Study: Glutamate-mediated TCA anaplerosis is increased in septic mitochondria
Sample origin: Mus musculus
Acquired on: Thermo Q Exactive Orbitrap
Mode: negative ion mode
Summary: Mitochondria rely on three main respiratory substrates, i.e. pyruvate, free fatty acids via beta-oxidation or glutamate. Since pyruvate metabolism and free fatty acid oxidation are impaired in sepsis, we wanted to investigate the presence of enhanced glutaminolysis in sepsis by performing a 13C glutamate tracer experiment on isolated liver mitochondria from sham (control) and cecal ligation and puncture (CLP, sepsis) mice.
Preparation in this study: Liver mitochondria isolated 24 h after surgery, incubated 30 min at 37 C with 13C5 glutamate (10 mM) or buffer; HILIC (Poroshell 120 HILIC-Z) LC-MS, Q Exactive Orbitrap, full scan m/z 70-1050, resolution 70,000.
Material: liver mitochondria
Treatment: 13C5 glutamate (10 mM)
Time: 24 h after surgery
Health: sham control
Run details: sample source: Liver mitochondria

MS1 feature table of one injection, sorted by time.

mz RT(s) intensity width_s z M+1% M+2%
116.921 739 5.7e5 32 1 8 23
99.045 739 5.2e5 35 - - -
117.929 739 4.7e5 32 - - -
130.945 740 1.1e6 31 - - -
693.120 740 2.5e5 7 1 21 -
212.076 740 4.6e6 8 - - -
360.073 740 8.3e5 6 1 10 -
300.194 741 2.7e5 15 - - -
113.927 741 2.3e5 32 - - -
119.035 742 4.1e5 9 - - -
115.921 743 4.7e6 2 - - -
132.924 743 2.3e5 29 - - -
212.076 744 4.6e6 6 - - -
151.063 747 6.3e5 2 - - -
115.921 747 4.7e6 17 - - -
116.929 747 3.6e6 2 - - -
98.949 747 3.6e5 8 - - -
212.076 749 5.0e6 5 - - -
151.063 749 6.5e5 6 - - -
119.035 750 3.9e5 4 - - -
218.141 751 1.3e6 206 - - -
212.076 754 4.9e6 10 - - -
280.160 755 5.7e5 31 1 13 5
101.025 757 2.0e6 280 - - -
98.972 757 3.6e5 100 - - -
233.061 759 6.4e5 10 1 9 4
114.093 759 6.1e5 71 - - -
119.035 759 4.1e5 19 - - -
158.119 759 7.4e5 184 - - -
255.090 763 2.6e5 7 1 16 -
245.115 763 7.7e5 9 - - -
151.063 763 5.6e5 5 - - -
259.131 764 7.3e5 11 1 12 -
227.105 764 3.0e5 9 1 12 -
267.097 765 4.8e5 9 1 13 -
130.088 765 2.6e5 15 - - -
415.222 766 2.4e5 8 1 20 -
151.063 767 5.3e5 7 - - -
212.076 769 4.9e6 4 - - -
115.921 769 1.6e6 29 - - -
212.076 772 5.1e6 4 - - -
138.056 776 1.3e6 8 1 6 -
203.050 777 4.5e5 10 - - -
119.035 777 3.5e5 12 - - -
164.047 780 5.0e5 11 - - -
173.082 780 3.4e5 12 1 9 -
330.205 781 2.9e5 17 - - -
151.063 784 4.4e5 10 - - -
119.035 784 3.3e5 5 - - -
135.046 784 2.3e5 59 - - -
241.120 787 6.9e5 5 - - -
245.115 788 3.7e6 9 1 11 -
227.105 788 3.1e6 10 1 10 -
267.097 788 2.8e6 10 1 11 -
130.088 788 1.1e6 10 1 7 -
349.100 788 4.8e5 11 1 13 -
281.113 789 4.7e6 11 1 13 1
363.116 789 8.1e5 11 - - -
241.120 789 8.0e5 6 1 13 -
154.088 789 7.4e5 64 1 8 -
183.114 789 2.6e5 9 - - -
119.035 790 3.3e5 6 - - -
261.125 796 4.0e5 46 1 18 -
151.063 796 4.2e5 6 - - -
251.052 798 2.3e5 42 - - -
151.063 799 4.0e5 2 - - -
119.035 799 3.5e5 14 - - -
228.198 800 8.1e5 44 - - -
181.010 800 5.1e5 135 - - -
169.049 800 2.1e6 41 1 6 -
113.022 800 7.5e5 112 - - -
94.981 800 2.9e5 206 - - -
99.007 803 3.5e5 87 - - -
246.982 803 3.1e5 130 - - -
277.087 805 2.6e5 11 1 15 15
151.063 806 4.4e5 8 - - -
273.147 807 1.1e6 10 1 12 -
329.087 807 2.8e5 7 - - -
76.040 808 2.4e5 10 - - -
117.020 809 3.4e6 5 1 10 -
121.033 809 3.4e6 5 - - -
307.105 809 1.4e6 8 - - -
145.087 809 9.4e5 22 - - -
284.120 809 4.7e5 8 - - -
120.030 809 2.1e5 11 - - -
270.104 809 6.8e5 7 - - -
151.063 809 4.7e5 9 - - -
117.020 810 3.0e6 2 - - -
445.083 810 4.6e5 6 1 16 -
709.229 810 2.3e5 5 - - -
423.101 811 3.4e6 11 1 16 3
687.248 811 3.9e5 6 1 21 -
825.223 813 4.0e5 10 1 32 -
121.033 814 2.7e6 5 - - -
401.108 814 3.4e5 5 - - -
380.151 814 3.0e5 20 - - -
261.074 814 1.6e6 3 - - -
803.241 814 1.1e6 21 1 35 -
417.093 814 7.6e5 22 - - -
94.030 815 9.6e5 6 - - -
403.123 815 7.1e5 22 - - -
145.087 815 1.1e6 5 - - -
75.009 815 1.1e6 5 - - -
101.025 815 9.2e5 5 - - -
401.133 815 2.2e5 14 - - -
112.986 816 1.2e6 10 - - -
122.025 816 9.2e5 5 - - -
110.976 816 8.2e5 14 - - -
119.035 816 2.9e5 7 - - -
96.960 817 1.4e6 38 - - -
357.129 817 2.4e5 21 - - -
261.074 817 2.2e6 3 - - -
89.025 817 1.1e6 3 - - -
154.088 818 6.1e5 52 - - -
114.056 818 3.6e5 5 - - -
379.124 818 2.6e6 9 - - -
159.103 818 1.3e6 6 - - -
121.030 818 1.1e6 10 - - -
87.009 818 5.1e5 5 - - -
379.164 818 3.4e5 12 - - -
402.116 818 2.7e5 12 - - -
229.047 819 2.1e5 5 - - -
783.265 819 2.1e5 13 - - -
379.115 820 5.1e5 11 - - -
401.108 820 3.7e5 9 1 12 -
119.035 820 2.8e5 5 - - -
307.131 820 2.7e5 13 - - -
262.077 820 2.3e5 17 - - -
88.049 820 1.3e6 21 - - -
379.119 820 1.0e6 14 - - -
89.025 820 9.5e5 6 - - -
114.056 820 3.0e5 5 - - -
291.157 821 8.5e5 10 - - -
289.142 821 5.3e5 11 1 16 -
202.109 821 2.3e5 16 - - -
335.147 822 2.5e6 10 1 18 4
246.099 822 3.4e5 10 - - -
189.065 822 3.6e6 5 - - -
781.260 822 2.3e6 14 1 31 -
759.278 822 1.2e6 7 1 37 13
275.126 822 1.1e6 11 - - -
321.131 822 1.1e6 18 1 17 -
94.786 822 1.1e6 10 - - -
231.136 822 8.7e5 11 1 12 -
94.030 822 8.7e5 6 - - -
247.058 822 4.0e5 14 - - -
87.047 822 2.5e5 11 - - -
491.120 822 2.2e5 6 - - -
361.127 824 6.9e5 10 1 19 -
477.105 824 6.6e5 13 1 19 -
245.152 824 4.8e5 12 1 12 -
277.141 824 2.6e5 13 - - -
380.122 824 2.1e5 6 - - -
159.103 824 1.1e6 3 - - -
229.047 824 2.5e5 9 - - -
379.171 824 2.2e5 7 - - -
121.030 825 1.0e6 5 - - -
75.009 825 1.0e6 4 - - -
99.009 825 2.1e5 2 - - -
122.025 825 9.4e5 5 - - -
167.070 825 4.4e5 10 - - -
280.106 825 2.8e5 12 - - -
275.089 826 2.5e6 14 - - -
313.139 826 3.1e5 21 - - -
119.035 826 2.4e5 5 - - -
243.063 827 1.1e6 9 1 12 -
94.030 827 9.1e5 2 - - -
113.036 827 2.5e5 9 - - -
114.056 828 3.1e5 226 - - -
276.093 828 3.0e5 14 - - -
499.087 829 4.5e5 21 1 18 -
119.035 829 2.4e5 2 - - -
283.056 830 2.9e5 9 - - -
825.223 830 4.5e5 10 1 33 -
423.101 831 3.9e6 19 1 15 3
112.986 831 1.6e6 20 - - -
89.025 831 1.1e6 231 - - -
117.056 831 6.9e5 45 - - -
119.035 831 3.1e5 2 - - -
151.063 832 3.6e5 8 - - -
143.072 832 3.0e5 237 - - -
162.889 832 2.2e5 23 - - -
161.890 832 2.1e5 25 - - -
159.030 832 2.0e5 268 - - -
135.013 834 1.9e6 5 1 4 5
445.084 835 5.7e5 19 - - -
169.049 835 5.7e5 62 1 7 -
79.958 835 2.2e5 9 - - -
119.035 836 3.5e5 6 - - -
127.040 836 2.5e5 26 - - -
423.164 837 3.1e5 11 1 21 -
151.063 837 3.6e5 4 - - -
819.206 839 2.5e5 15 - - -
841.187 839 2.0e5 14 1 33 -
190.055 839 2.9e6 6 - - -
379.127 839 3.4e5 7 - - -
521.069 839 3.3e5 20 1 19 -
439.067 840 1.3e6 12 1 16 -
164.890 840 2.6e5 25 - - -
421.077 840 2.0e5 12 - - -
